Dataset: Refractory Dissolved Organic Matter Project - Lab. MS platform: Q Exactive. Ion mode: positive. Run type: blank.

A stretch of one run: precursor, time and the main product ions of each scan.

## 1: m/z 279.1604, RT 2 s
> 53.9320/1219
> 97.8969/1360
> 110.8741/1509
> 149.0226/10000
> 167.0341/1347
> 175.0757/1641
> 219.1007/2727
> 233.1171/3603
> 257.1660/1563
> 261.1113/3115
> 279.1604/4354

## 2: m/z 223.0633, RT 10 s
> 70.8841/754
> 78.9417/792
> 99.1302/863
> 109.9664/734
> 114.1076/839
> 121.0223/854
> 127.1215/897
> 135.0799/1912
> 163.0739/1576
> 167.0707/814
> 173.9097/860
> 177.0542/933
> 177.0904/1791
> 181.0495/1344
> 181.0648/756
> 181.0838/1432
> 195.0807/977
> 195.1158/1476
> 205.0495/1294
> 205.1208/1426
> 210.0752/937
> 223.0612/10000

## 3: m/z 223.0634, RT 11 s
> 51.9055/663
> 96.0803/698
> 120.9255/901
> 127.8587/884
> 142.8845/762
> 152.0201/794
> 163.0757/1582
> 177.0541/1246
> 177.0910/1350
> 181.0856/882
> 183.0694/832
> 195.1019/1545
> 205.0488/901
> 205.0860/1309
> 205.1222/911
> 223.0609/10000

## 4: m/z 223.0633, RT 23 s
> 72.0330/648
> 75.9762/685
> 91.0605/654
> 109.0466/754
> 111.8673/785
> 149.0962/1279
> 163.0397/1054
> 163.0753/1609
> 177.0540/1158
> 177.0905/1683
> 181.0496/1321
> 195.1166/1261
> 205.0854/1182
> 223.0614/10000

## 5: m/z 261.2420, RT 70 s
> 55.9094/3045
> 55.9118/2837
> 60.9338/3723
> 67.9157/3236
> 89.0588/5186
> 107.0695/3707
> 140.1608/3742
> 149.9944/3265
> 152.0231/3714
> 163.1212/3480
> 173.0939/5942
> 177.1396/3581
> 187.1105/3587
> 201.0550/3483
> 201.0897/10000
> 212.7639/3168
> 215.1068/7389
> 217.1226/3268
> 219.1018/3480
> 233.1164/5471
> 243.1003/5070

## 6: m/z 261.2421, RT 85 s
> 78.9337/5020
> 89.0592/7935
> 101.1274/5216
> 173.0949/4418
> 188.7845/4685
> 201.0897/7238
> 215.1055/10000
> 215.1399/4197
> 243.1380/4567
> 244.9961/4142

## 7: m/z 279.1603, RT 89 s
> 91.8919/1293
> 106.1149/1379
> 149.0230/10000
> 191.1047/3238
> 205.0823/1294
> 219.1006/1549
> 220.1258/1372
> 223.1324/2571
> 233.1156/2118
> 242.1401/2162
> 243.1379/1460
> 261.1477/2616
> 263.7436/1356
> 273.2386/1395
> 279.1597/4387

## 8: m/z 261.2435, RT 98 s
> 54.0223/4287
> 58.0088/4300
> 90.0604/4374
> 106.9466/6463
> 112.9827/5252
> 119.8845/5086
> 173.0960/5756
> 186.9481/5828
> 201.0907/5437
> 201.1276/8668
> 215.1071/10000
> 219.1017/7696
> 243.1006/8929
> 243.1385/7070
> 243.1780/7493

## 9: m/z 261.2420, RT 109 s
> 58.0464/4128
> 66.9870/4646
> 77.0680/4313
> 83.9484/4439
> 87.0312/4603
> 179.1871/4309
> 201.0894/4879
> 201.1264/8921
> 215.1050/7660
> 219.0997/5423
> 243.1007/10000
> 243.1376/9301

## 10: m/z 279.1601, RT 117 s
> 58.0564/1130
> 59.0565/1111
> 60.0160/1252
> 61.9763/1312
> 81.0514/1236
> 84.9643/1228
> 145.0467/1329
> 149.0223/10000
> 184.8536/1517
> 191.1049/2856
> 204.0414/1589
> 219.1002/1582
> 228.9137/1361
> 233.1156/1639
> 246.0435/1320
> 261.1108/2242

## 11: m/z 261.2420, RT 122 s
> 73.0687/4828
> 89.0592/7193
> 185.1705/4828
> 195.8934/5549
> 201.1263/5869
> 205.0517/5039
> 215.1071/8332
> 215.1438/8214
> 243.0994/10000

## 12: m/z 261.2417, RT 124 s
> 73.8988/5266
> 89.0587/6435
> 173.0948/5604
> 201.1266/6166
> 215.1043/6211
> 233.1522/9964
> 243.1018/10000
> 243.1375/6731

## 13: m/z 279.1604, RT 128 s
> 106.9568/1416
> 119.8831/1437
> 149.0228/10000
> 181.0847/1525
> 219.1009/4127
> 223.1312/2696
> 226.8632/1959
> 233.1165/1559
> 261.1122/1945
> 261.1490/1756
> 279.1593/4947

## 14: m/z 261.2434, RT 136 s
> 72.9981/7898
> 89.0595/6117
> 107.0705/5595
> 140.1637/4747
> 169.8994/5098
> 173.0965/6241
> 173.1314/4469
> 201.1263/6229
> 219.1015/5544
> 232.7582/5043
> 243.1377/10000

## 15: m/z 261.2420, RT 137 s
> 50.9663/7582
> 79.1094/8281
> 85.0957/9341
> 88.1183/7543
> 129.0892/8933
> 132.1232/9282
> 207.1358/10000
> 215.1428/7740
> 219.1384/9269
> 226.0453/9928
> 255.9188/7609

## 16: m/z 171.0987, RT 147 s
> 60.0701/114
> 86.9018/144
> 89.0710/451
> 91.0443/121
> 117.0953/125
> 143.0850/202
> 147.9449/197
> 160.1711/191
> 171.0992/10000

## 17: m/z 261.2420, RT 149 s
> 59.0217/5286
> 90.0466/5622
> 90.0801/5359
> 91.0621/5622
> 187.1104/6438
> 201.0904/10000
> 215.1050/8041

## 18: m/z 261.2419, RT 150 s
> 65.0643/5160
> 71.9749/5876
> 75.9160/6396
> 92.9903/5896
> 161.9086/5976
> 166.1530/7302
> 173.0942/6261
> 173.1311/6351
> 173.9802/5771
> 174.7887/6311
> 182.8405/6767
> 201.0905/6401
> 205.1220/5721
> 215.1427/6201
> 216.2692/6522
> 229.7379/6166
> 233.9289/6937
> 239.0446/5916
> 243.1017/7202
> 243.1387/10000
> 253.0706/7057

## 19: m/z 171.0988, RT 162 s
> 65.0427/119
> 89.0706/380
> 119.0276/143
> 143.0853/262
> 147.9449/205
> 156.0936/297
> 160.9221/147
> 171.0989/10000

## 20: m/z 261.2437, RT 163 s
> 87.0917/4106
> 89.0043/4228
> 100.9191/4381
> 111.9826/4240
> 119.0247/4725
> 173.0948/5661
> 187.1109/5111
> 201.0897/9633
> 201.1263/9144
> 215.1059/10000
> 215.1418/7869
> 219.1010/5676
> 233.1156/8258
> 243.1367/8877
> 243.1747/7976

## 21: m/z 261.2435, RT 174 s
> 57.0363/4788
> 79.0458/4655
> 89.0594/5927
> 103.0232/5503
> 104.0309/5042
> 110.1197/5732
> 121.0350/5495
> 121.1424/4863
> 131.8305/5262
> 173.0958/9027
> 200.7807/4613
> 215.1068/5258
> 215.1431/5482
> 229.0877/4846
> 243.1003/5765
> 243.1379/10000

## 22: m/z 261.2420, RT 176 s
> 56.9458/4474
> 86.0635/5056
> 87.0364/5544
> 107.0694/4861
> 170.2175/4435
> 187.1837/4972
> 201.0891/9421
> 201.1266/9623
> 206.9204/4453
> 215.1048/5321
> 243.0996/7148
> 243.1374/10000
> 251.9554/4505
> 251.9795/5300

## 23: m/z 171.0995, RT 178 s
> 85.1192/100
> 86.8954/96
> 89.0706/347
> 105.9265/101
> 143.0854/219
> 147.9448/205
> 171.0986/10000

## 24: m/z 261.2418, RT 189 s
> 59.0747/8643
> 78.9924/8564
> 100.9215/9167
> 133.1023/9167
> 144.9104/8957
> 161.0966/10000
> 215.1062/9469
> 225.8016/8420

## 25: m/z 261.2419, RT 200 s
> 52.9950/4641
> 65.0612/4523
> 80.9074/5260
> 83.9453/4709
> 124.1387/5053
> 145.0057/5279
> 201.1267/6421
> 215.1064/10000
> 243.1383/6488

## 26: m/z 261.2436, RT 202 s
> 52.0699/4942
> 57.0867/4737
> 66.9971/7020
> 69.0561/5357
> 83.0534/5110
> 93.8641/5518
> 129.8540/5970
> 157.1004/6080
> 171.9393/6127
> 179.0351/6001
> 187.0763/6469
> 201.0900/6054
> 211.9692/5239
> 216.2054/6816
> 219.1011/6127
> 243.1375/10000

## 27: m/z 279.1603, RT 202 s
> 107.8764/1711
> 119.0856/1783
> 149.0228/10000
> 205.0860/3288
> 218.0101/1905
> 223.2819/1874
> 233.1165/2254
> 240.0107/1888
> 279.1597/5315

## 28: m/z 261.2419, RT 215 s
> 176.2259/5982
> 193.0069/4909
> 201.0910/10000
> 215.1047/5918
> 243.1387/5049

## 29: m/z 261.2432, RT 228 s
> 80.0450/5823
> 122.9454/5204
> 151.0668/4886
> 166.0160/4508
> 215.1069/10000
> 215.1430/8330
> 243.1381/8140

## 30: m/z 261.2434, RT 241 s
> 61.0522/4724
> 90.1000/4973
> 173.0952/8890
> 173.1336/5190
> 201.0910/10000
> 243.1391/7672
> 247.0941/5530
